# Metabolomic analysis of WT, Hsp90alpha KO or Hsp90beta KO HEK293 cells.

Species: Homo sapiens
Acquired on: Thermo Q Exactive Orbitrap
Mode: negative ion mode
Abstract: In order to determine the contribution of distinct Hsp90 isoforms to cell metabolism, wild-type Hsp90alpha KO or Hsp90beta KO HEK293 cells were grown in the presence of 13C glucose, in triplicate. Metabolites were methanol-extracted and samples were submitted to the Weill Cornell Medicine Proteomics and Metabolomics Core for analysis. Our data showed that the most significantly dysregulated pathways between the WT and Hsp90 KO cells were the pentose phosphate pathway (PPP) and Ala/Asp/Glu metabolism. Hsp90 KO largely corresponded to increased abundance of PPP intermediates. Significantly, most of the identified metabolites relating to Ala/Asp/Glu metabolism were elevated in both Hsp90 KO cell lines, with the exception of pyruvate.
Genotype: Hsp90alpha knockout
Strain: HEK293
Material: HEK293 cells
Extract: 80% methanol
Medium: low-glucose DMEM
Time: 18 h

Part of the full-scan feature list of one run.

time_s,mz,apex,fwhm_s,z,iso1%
1176,75.009,1.8e5,6,-,-
1176,106.041,1.4e5,6,-,-
1176,109.041,8.5e4,4,-,-
1176,102.020,8.1e4,6,-,-
1176,107.025,7.3e4,6,-,-
1176,114.020,6.9e4,6,-,-
1176,113.036,6.6e4,7,-,-
1176,92.025,6.5e4,14,-,-
1176,112.986,6.4e4,6,-,-
1176,88.004,5.8e4,7,-,-
1176,85.004,5.8e4,6,-,-
1176,72.993,4.9e4,7,-,-
1176,125.036,4.5e4,4,-,-
1176,91.030,4.0e4,7,-,-
1176,87.009,3.6e4,11,-,-
1176,110.036,3.4e4,7,-,-
1176,137.036,3.2e4,23,-,-
1177,174.947,3.9e4,7,-,-
1180,125.036,4.5e4,14,-,-
1182,119.035,3.8e5,7,-,-
1182,106.041,9.5e4,7,-,-
1182,102.020,7.1e4,6,-,-
1182,112.986,6.8e4,10,-,-
1182,113.036,6.2e4,8,-,-
1182,89.024,5.3e4,14,-,-
1182,155.002,5.3e4,14,-,-
1182,86.025,4.9e4,10,-,-
1182,99.020,4.8e4,7,-,-
1182,78.959,4.3e4,10,-,-
1182,74.025,4.2e4,10,-,-
1184,75.009,2.1e5,7,-,-
1184,72.993,8.7e4,8,-,-
1184,114.020,7.5e4,10,1,5
1187,103.004,5.8e4,11,-,-
1187,96.009,5.4e4,11,-,-
1187,88.988,5.0e4,11,-,-
1187,100.004,4.0e4,11,-,-
1189,221.025,7.3e4,8,1,6
1189,176.936,4.8e4,8,-,-
1191,191.020,8.1e4,8,-,-
